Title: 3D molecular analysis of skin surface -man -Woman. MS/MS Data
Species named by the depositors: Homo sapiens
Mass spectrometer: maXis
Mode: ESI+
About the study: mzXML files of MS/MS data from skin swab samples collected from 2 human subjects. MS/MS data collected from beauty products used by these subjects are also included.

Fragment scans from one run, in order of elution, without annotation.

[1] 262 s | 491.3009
199.1086 [8768], 250.9008 [5440], 263.1977 [7545], 264.9890 [7020], 273.8981 [9999],
312.9756 [8244], 323.2271 [7370], 339.0697 [5440], 368.9092 [9300], 403.9042 [7020],
416.9311 [5615], 428.9030 [8069], 430.7964 [5964], 489.2953 [6314]

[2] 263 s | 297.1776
97.1008 [5996], 129.0954 [6800], 207.0527 [4799], 211.9947 [5866], 218.9248 [5996],
245.1235 [6664], 252.9856 [4799], 254.9102 [6528], 257.1801 [6930], 257.2453 [9999],
259.2551 [5464], 279.1485 [5866], 280.0501 [4799], 295.1891 [5331]

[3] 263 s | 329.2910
135.0029 [615], 169.1649 [482], 172.9013 [507], 184.0666 [748], 208.9322 [567],
211.9426 [567], 226.2175 [9999], 227.2195 [1025], 267.0722 [410], 269.2780 [362],
286.2807 [507], 288.9836 [350], 311.1021 [446], 327.1988 [627]

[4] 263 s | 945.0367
305.1753 [7291], 352.2525 [7291], 454.9449 [9999], 462.0510 [7081], 480.8640 [7710],
573.9349 [8960], 679.8016 [8335], 726.0630 [9789], 803.8712 [9165], 866.1019 [7710],
886.0832 [7291], 918.5466 [8960], 941.9335 [9999], 942.3060 [7500]

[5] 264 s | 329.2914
95.0783 [324], 109.1000 [341], 123.1212 [399], 158.8994 [332], 217.1239 [349],
224.2141 [424], 225.2043 [332], 226.2180 [9999], 227.2187 [2724], 228.2258 [440],
267.0689 [457], 286.2813 [366], 312.1171 [349], 326.0014 [424]

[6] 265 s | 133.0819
111.0161 [7964], 113.9619 [5761], 114.1000 [5929], 117.0431 [9999], 118.0570 [5253],
121.0044 [4742]

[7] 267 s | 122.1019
93.8562 [8541], 102.0159 [9999], 107.0695 [5416]

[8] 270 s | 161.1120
104.0089 [3091], 105.0708 [4091], 121.9714 [4909], 122.9755 [5273], 123.0836 [3908],
125.9878 [3364], 139.9826 [5000], 140.9480 [4636], 141.9536 [3274], 143.9972 [9999],
146.0819 [3635], 156.9092 [3364], 159.1617 [2727]

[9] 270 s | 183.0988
97.9653 [1783], 101.9475 [1847], 116.9785 [3693], 141.9593 [9999], 142.9605 [2612],
142.9786 [3249], 154.9564 [2802], 157.9902 [1910], 159.9652 [2676], 163.1229 [3120],
166.0635 [2357], 181.0450 [2929], 181.1708 [2229], 183.0961 [2676]

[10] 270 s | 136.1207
98.9861 [6143], 120.0433 [7470], 120.0803 [5420], 124.0368 [7108], 129.1111 [5420],
134.0221 [602], 134.0787 [9999], 134.1238 [5180]

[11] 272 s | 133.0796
104.0555 [7819], 107.0604 [9999], 113.9670 [7273], 119.0534 [7273], 131.0649 [8001]

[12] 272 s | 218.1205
132.9852 [7808], 142.0211 [781], 154.8696 [781], 158.1777 [8277], 162.9907 [7030],
164.0925 [7499], 174.9583 [6873], 186.9960 [9999], 187.8104 [3124], 188.0613 [1405],
191.0911 [8434]

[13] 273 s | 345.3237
95.0860 [1429], 165.1724 [1568], 183.1741 [1534], 224.9564 [1812], 233.0675 [1708],
238.1462 [1917], 240.2314 [9999], 240.9886 [1638], 241.2361 [1673], 242.2411 [1952],
249.9786 [1499], 307.2571 [1847], 342.6839 [1534], 343.2376 [1534]

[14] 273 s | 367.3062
115.0092 [8668], 129.0161 [5833], 167.0083 [4667], 261.7275 [9999], 272.1258 [9165],
278.0424 [3167], 282.8972 [6335], 287.9459 [7000], 304.7616 [7169], 311.7374 [3001],
347.0142 [1167]

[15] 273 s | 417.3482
165.1673 [4322], 176.8795 [2628], 240.2339 [9999], 240.2725 [3813], 241.2391 [4490],
304.9631 [2796], 305.9158 [3221], 333.1347 [2712], 345.1746 [3560], 347.9228 [3306],
351.8864 [3644], 359.2171 [3390], 373.8972 [2796], 389.0833 [3644]

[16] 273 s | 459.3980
105.0790 [1161], 110.1060 [1090], 262.2460 [995], 277.8501 [1066], 303.2006 [995],
339.3148 [1019], 339.9785 [995], 355.7337 [1398], 356.3167 [9999], 357.0107 [1042],
357.3220 [3222], 358.3239 [1090], 367.2102 [1232], 389.2129 [1327]

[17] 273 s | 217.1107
128.9642 [7501], 145.0616 [5964], 174.9637 [6924], 175.0821 [8461], 195.0028 [9808],
205.0249 [8657], 206.0318 [6924], 215.0560 [7888], 215.1260 [7888], 215.1727 [9999]

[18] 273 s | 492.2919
186.8519 [3225], 189.1270 [5483], 328.9644 [7257], 354.9948 [9999], 370.0753 [1935],
373.9396 [7741], 377.0084 [5483], 410.8953 [4032], 425.1979 [5000], 452.2369 [3709],
467.9543 [5806], 472.5190 [5483], 476.3196 [7419], 486.1267 [4032]

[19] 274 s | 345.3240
118.0850 [2944], 183.1778 [2670], 184.9557 [3150], 203.1405 [4108], 240.2332 [9999],
241.2340 [3150], 242.8950 [3767], 271.0045 [3080], 284.9927 [2670], 295.9004 [3080],
307.2523 [3493], 325.0930 [2601], 327.3030 [3355], 343.1777 [4589]

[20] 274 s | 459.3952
148.1161 [1936], 182.0959 [1971], 197.1033 [1290], 212.1655 [1577], 234.9302 [1827],
321.8224 [1720], 325.0284 [1290], 356.3131 [9999], 357.3196 [3691], 357.9211 [1971],
370.1136 [1290], 403.0529 [1827], 406.6635 [1827], 443.3743 [1649]

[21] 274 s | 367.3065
227.0232 [6441], 297.1064 [9999], 328.2179 [2711], 341.8300 [847], 351.2486 [6776],
361.7292 [1694]

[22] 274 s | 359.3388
85.0226 [7703], 123.1145 [5675], 160.0954 [5947], 161.0989 [2298], 231.0943 [5000],
240.2341 [9999], 241.2327 [9462], 282.1081 [1622], 291.1589 [6351], 301.0634 [7431],
329.2640 [5271], 339.8942 [4055], 342.2458 [6759], 357.1461 [5135]

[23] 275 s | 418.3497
94.8689 [2727], 240.2327 [9999], 280.8929 [2727], 297.1990 [4430], 297.9678 [5000],
345.0822 [4774], 352.9211 [3296], 352.9734 [6478], 355.1185 [1933], 355.1915 [5908],
372.0644 [5908], 385.4421 [2727], 399.8553 [5569], 416.2646 [2727]

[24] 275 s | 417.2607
158.9594 [4104], 173.9991 [5264], 233.1342 [5264], 240.2295 [9999], 241.2295 [6313],
253.9007 [3789], 257.8312 [5789], 261.1516 [4737], 312.2785 [4631], 321.0589 [3895],
333.9122 [6525], 335.2588 [4104], 394.9449 [4104], 415.2502 [4210]

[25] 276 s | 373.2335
156.9515 [2632], 177.9023 [7370], 179.8825 [7544], 207.9955 [7544], 264.9594 [5617],
287.9323 [9650], 295.0214 [3159], 302.0099 [5617], 305.2236 [3508], 307.8606 [5965],
310.1550 [6842], 314.8787 [9999], 315.8715 [5791], 320.1433 [6493]

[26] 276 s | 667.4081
133.0839 [9551], 158.9644 [7013], 282.8804 [6266], 301.0045 [8356], 401.2289 [5521],
415.2462 [7161], 453.9435 [7461], 477.5491 [6866], 523.2606 [7314], 540.0081 [5971],
585.3154 [6266], 624.3578 [9104], 647.0161 [9999], 662.7335 [5521]

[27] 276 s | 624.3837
132.9875 [6605], 299.9216 [6605], 301.9476 [7283], 379.0314 [5591], 413.9336 [6100],
475.2215 [5421], 479.1592 [5761], 519.0853 [8132], 540.2485 [5761], 560.9153 [8132],
562.9764 [9999], 564.9136 [5252], 569.2868 [5591], 622.0334 [6774]

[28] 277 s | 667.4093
199.1281 [9999], 294.8336 [8126], 294.9361 [5784], 350.8870 [6408], 398.7700 [7189],
436.9586 [5784], 446.1311 [6408], 470.7648 [5784], 476.8148 [7033], 505.2133 [9062],
513.2499 [5940], 523.9747 [6408], 607.0645 [8750], 647.3303 [6252]

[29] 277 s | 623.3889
149.0814 [9999], 193.8626 [6760], 206.1118 [6323], 221.1174 [8087], 225.9333 [7202],
242.8981 [7202], 272.1751 [7937], 294.8609 [9408], 342.8977 [7058], 479.2466 [7937],
546.1473 [6760], 595.8952 [9264], 604.3663 [6616], 621.1557 [6025]

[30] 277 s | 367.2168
139.9812 [9999], 171.1425 [5758], 196.1269 [2879], 210.9877 [7728], 215.0589 [5758],
285.2783 [6516], 294.9908 [5758], 309.0699 [4241], 323.9962 [7124], 339.2196 [5454],
352.2711 [5607], 356.2067 [5303], 361.9601 [4699]
